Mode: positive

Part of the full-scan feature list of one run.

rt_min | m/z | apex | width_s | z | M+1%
0.04 | 191.932 | 3.6e0 | 3 | - | -
0.06 | 111.965 | 3.0e0 | 3 | - | -
0.08 | 153.967 | 3.0e0 | 3 | - | -
0.08 | 153.938 | 2.0e0 | 3 | - | -
0.10 | 186.953 | 4.4e1 | 5 | - | -
0.10 | 102.009 | 5.1e0 | 4 | - | -
0.12 | 117.929 | 7.1e0 | 4 | - | -
0.13 | 159.520 | 2.0e0 | 3 | - | -
0.15 | 130.972 | 6.7e1 | 6 | - | -
0.15 | 145.957 | 1.6e1 | 4 | - | -
0.15 | 112.947 | 5.1e0 | 4 | - | -
0.15 | 256.891 | 3.0e0 | 4 | - | -
0.16 | 102.091 | 5.1e0 | 5 | - | -
0.18 | 419.870 | 2.0e0 | 4 | - | -
0.19 | 147.044 | 4.1e0 | 3 | - | -
0.20 | 102.020 | 9.1e0 | 3 | - | -
0.20 | 137.968 | 3.0e0 | 5 | - | -
0.23 | 149.952 | 2.1e1 | 4 | - | -
0.23 | 171.987 | 5.1e0 | 7 | - | -
0.23 | 128.035 | 5.1e0 | 2 | - | -
0.25 | 146.930 | 8.1e0 | 4 | - | -
0.29 | 157.030 | 7.1e0 | 3 | - | -
0.30 | 130.972 | 6.9e1 | 7 | - | -
0.30 | 135.958 | 1.3e1 | 4 | - | -
0.30 | 303.885 | 9.6e0 | 4 | - | -
0.30 | 114.986 | 9.1e0 | 4 | - | -
0.30 | 131.969 | 4.1e0 | 4 | - | -
0.31 | 113.963 | 2.5e1 | 3 | - | -
0.31 | 179.087 | 7.1e0 | 7 | - | -
0.32 | 117.935 | 1.2e1 | 4 | - | -
0.32 | 119.054 | 7.1e0 | 4 | - | -
0.32 | 451.773 | 3.0e0 | 4 | - | -
0.33 | 143.961 | 3.8e1 | 5 | - | -
0.33 | 118.953 | 8.0e0 | 6 | - | -
0.33 | 137.072 | 3.6e0 | 7 | - | -
0.34 | 153.959 | 8.6e0 | 3 | - | -
0.34 | 130.021 | 7.1e0 | 3 | - | -
0.34 | 157.038 | 6.1e0 | 5 | - | -
0.34 | 313.045 | 3.0e0 | 5 | - | -
0.35 | 107.959 | 9.1e0 | 4 | - | -
0.35 | 151.944 | 6.1e0 | 2 | - | -
0.35 | 107.059 | 2.0e0 | 4 | - | -
0.37 | 101.051 | 1.4e1 | 7 | - | -
0.37 | 223.098 | 2.0e0 | 5 | - | -
0.37 | 356.838 | 2.0e0 | 5 | - | -
0.38 | 182.978 | 3.6e1 | 9 | - | -
0.38 | 184.994 | 2.1e1 | 3 | - | -
0.38 | 146.931 | 7.1e0 | 3 | - | -
0.38 | 110.007 | 3.0e0 | 3 | - | -
0.39 | 102.034 | 4.1e0 | 3 | - | -
0.39 | 313.045 | 3.0e0 | 5 | - | -
0.40 | 195.938 | 4.1e0 | 4 | - | -
0.41 | 102.015 | 9.4e0 | 5 | - | -
0.41 | 175.032 | 3.0e0 | 6 | - | -
0.43 | 143.965 | 3.6e1 | 5 | - | -
0.45 | 139.969 | 2.0e1 | 7 | - | -
0.46 | 165.978 | 3.0e0 | 4 | - | -
0.47 | 139.031 | 1.7e1 | 5 | - | -
0.47 | 100.503 | 3.0e0 | 4 | - | -
0.47 | 117.934 | 2.0e1 | 3 | - | -
0.47 | 106.988 | 5.1e0 | 4 | - | -
0.49 | 139.973 | 2.0e1 | 4 | - | -
0.49 | 130.039 | 2.0e0 | 6 | - | -
0.51 | 141.005 | 8.1e0 | 5 | - | -
0.52 | 145.952 | 2.1e1 | 8 | - | -
0.52 | 211.061 | 4.1e0 | 4 | - | -
0.52 | 165.058 | 5.1e0 | 5 | - | -
0.54 | 153.960 | 9.1e0 | 4 | - | -
0.56 | 179.070 | 8.8e0 | 4 | - | -
0.58 | 130.011 | 1.0e1 | 3 | - | -
0.58 | 112.962 | 9.1e0 | 5 | - | -
0.59 | 142.956 | 1.2e1 | 4 | - | -
0.59 | 156.978 | 1.1e1 | 9 | - | -
0.59 | 153.135 | 6.1e0 | 3 | - | -
0.61 | 113.963 | 2.2e1 | 4 | - | -
0.61 | 193.917 | 9.9e0 | 2 | - | -
0.61 | 106.995 | 6.5e0 | 4 | - | -
0.61 | 238.924 | 5.1e0 | 3 | - | -
0.62 | 114.977 | 9.1e0 | 5 | - | -
0.63 | 163.945 | 1.0e1 | 7 | - | -
0.63 | 336.829 | 5.1e0 | 4 | - | -
0.63 | 185.061 | 2.0e0 | 3 | - | -
0.64 | 130.970 | 6.7e1 | 16 | - | -
0.66 | 145.941 | 2.4e1 | 3 | - | -
0.69 | 157.038 | 1.9e1 | 5 | - | -
0.70 | 156.018 | 5.7e1 | 4 | - | -
0.70 | 412.911 | 4.7e1 | 4 | - | -
0.70 | 271.940 | 1.8e1 | 2 | - | -
0.70 | 700.801 | 1.5e1 | 3 | - | -
0.71 | 269.954 | 6.9e1 | 3 | - | -
0.71 | 411.924 | 5.0e1 | 3 | - | -
0.71 | 116.985 | 2.6e1 | 3 | - | -
0.71 | 500.865 | 2.3e1 | 4 | - | -
0.71 | 117.943 | 2.0e1 | 6 | - | -
0.71 | 585.832 | 1.1e1 | 5 | - | -
0.72 | 123.044 | 4.5e1 | 4 | - | -
0.73 | 100.027 | 5.5e1 | 4 | - | -
0.73 | 153.945 | 1.6e1 | 5 | - | -
0.85 | 120.069 | 8.3e1 | 3 | - | -
0.92 | 134.048 | 6.0e1 | 5 | - | -
0.93 | 133.065 | 5.9e1 | 7 | - | -
0.95 | 740.169 | 4.2e1 | 4 | - | -
0.96 | 558.095 | 5.5e1 | 3 | - | -
0.98 | 775.154 | 5.4e1 | 7 | - | -
0.99 | 861.117 | 5.3e1 | 4 | - | -
1.00 | 157.016 | 3.6e1 | 4 | - | -
1.00 | 127.038 | 3.5e1 | 4 | - | -
1.01 | 494.016 | 2.2e1 | 4 | - | -
1.01 | 708.221 | 1.9e1 | 4 | - | -
1.01 | 500.116 | 9.7e0 | 4 | - | -
1.02 | 518.012 | 2.6e1 | 4 | - | -
1.02 | 541.163 | 1.3e1 | 4 | - | -
1.03 | 277.033 | 6.9e1 | 3 | - | -
1.03 | 426.020 | 1.1e1 | 5 | - | -
1.05 | 495.012 | 4.6e1 | 6 | - | -
1.06 | 396.036 | 6.7e1 | 5 | - | -
1.07 | 104.112 | 3.9e1 | 9 | - | -
1.07 | 130.967 | 1.1e1 | 7 | - | -
1.08 | 233.991 | 1.2e1 | 7 | - | -
1.09 | 174.896 | 1.4e1 | 5 | - | -
1.09 | 113.960 | 1.3e1 | 5 | - | -
1.10 | 118.090 | 5.4e1 | 8 | - | -
1.10 | 264.012 | 2.5e1 | 6 | - | -
1.10 | 379.975 | 1.4e1 | 4 | - | -
1.11 | 130.053 | 5.9e1 | 6 | - | -
1.11 | 277.033 | 5.8e1 | 5 | - | -
1.11 | 147.079 | 5.7e1 | 8 | - | -
1.12 | 175.042 | 1.5e1 | 4 | - | -
1.12 | 321.964 | 4.9e1 | 5 | - | -
1.12 | 139.027 | 2.5e1 | 5 | - | -
1.12 | 127.041 | 2.0e1 | 5 | - | -
1.15 | 133.062 | 2.1e1 | 3 | - | -
1.16 | 304.140 | 8.1e0 | 3 | - | -
1.17 | 113.968 | 1.6e1 | 5 | - | -
1.17 | 279.062 | 8.0e0 | 5 | - | -
1.18 | 130.049 | 4.6e1 | 5 | - | -
1.18 | 396.029 | 2.5e1 | 3 | - | -
1.19 | 148.062 | 8.0e1 | 9 | - | -
1.20 | 215.009 | 6.8e1 | 5 | - | -
1.20 | 179.069 | 1.0e1 | 4 | - | -
1.21 | 327.949 | 1.2e1 | 5 | - | -
1.25 | 147.075 | 2.7e1 | 4 | - | -
1.25 | 476.179 | 1.2e1 | 6 | - | -
1.25 | 143.953 | 9.4e0 | 6 | - | -
1.26 | 128.956 | 2.8e1 | 8 | - | -
1.28 | 141.965 | 7.1e1 | 10 | - | -
1.29 | 111.032 | 2.5e1 | 3 | - | -
1.30 | 162.077 | 2.5e1 | 4 | - | -
1.30 | 138.053 | 8.1e0 | 3 | - | -
1.30 | 131.934 | 7.1e0 | 5 | - | -
1.31 | 130.078 | 1.8e1 | 4 | - | -
1.31 | 116.077 | 1.0e1 | 7 | - | -
1.33 | 340.091 | 7.4e1 | 5 | - | -
1.33 | 102.058 | 7.2e0 | 6 | - | -
1.34 | 147.073 | 2.1e1 | 4 | - | -
1.36 | 137.056 | 7.1e0 | 4 | - | -
1.37 | 154.971 | 8.1e0 | 6 | - | -
1.38 | 101.043 | 1.5e1 | 5 | - | -
1.39 | 139.030 | 2.1e1 | 13 | - | -
1.39 | 119.052 | 9.1e0 | 7 | - | -
1.39 | 366.138 | 6.8e0 | 4 | - | -
1.40 | 202.956 | 2.3e1 | 4 | - | -
1.41 | 130.966 | 2.5e1 | 5 | - | -
1.42 | 133.035 | 5.0e1 | 4 | - | -
1.42 | 175.019 | 1.6e1 | 8 | - | -
1.43 | 269.971 | 1.4e1 | 5 | - | -
1.45 | 158.967 | 4.5e1 | 4 | - | -
1.46 | 162.020 | 7.1e0 | 4 | - | -
1.47 | 118.085 | 1.2e1 | 5 | - | -
1.48 | 462.001 | 2.2e1 | 3 | - | -
1.49 | 128.958 | 1.8e1 | 4 | - | -
1.50 | 383.051 | 7.6e0 | 4 | - | -
1.51 | 381.075 | 3.5e1 | 6 | - | -
1.52 | 147.030 | 6.8e1 | 3 | - | -
1.52 | 445.959 | 1.5e1 | 4 | - | -
1.53 | 175.028 | 7.0e1 | 5 | - | -
1.53 | 442.971 | 3.2e1 | 3 | - | -
1.54 | 263.956 | 3.8e1 | 4 | - | -
1.56 | 338.094 | 2.2e1 | 5 | - | -
1.56 | 101.044 | 1.5e1 | 4 | - | -
1.56 | 427.012 | 5.1e0 | 4 | - | -
1.58 | 130.971 | 2.5e1 | 5 | - | -
1.59 | 263.027 | 9.9e0 | 7 | - | -
1.60 | 256.133 | 1.6e1 | 4 | - | -
1.60 | 184.074 | 4.1e0 | 4 | - | -
1.62 | 139.019 | 3.0e1 | 5 | - | -
1.62 | 151.943 | 3.4e0 | 3 | - | -
1.63 | 153.043 | 7.9e0 | 4 | - | -
1.64 | 102.094 | 4.1e0 | 5 | - | -
1.64 | 163.934 | 3.0e0 | 4 | - | -
1.66 | 130.056 | 3.7e1 | 6 | - | -
1.67 | 182.986 | 1.0e1 | 4 | - | -
1.67 | 241.872 | 4.1e0 | 3 | - | -
1.70 | 119.049 | 6.5e0 | 9 | - | -
1.71 | 121.060 | 1.0e1 | 5 | - | -
1.71 | 144.054 | 3.0e0 | 5 | - | -
1.73 | 129.023 | 2.2e1 | 4 | - | -
1.73 | 117.934 | 9.1e0 | 4 | - | -
1.77 | 130.011 | 6.1e0 | 6 | - | -
1.79 | 613.217 | 4.1e0 | 4 | - | -
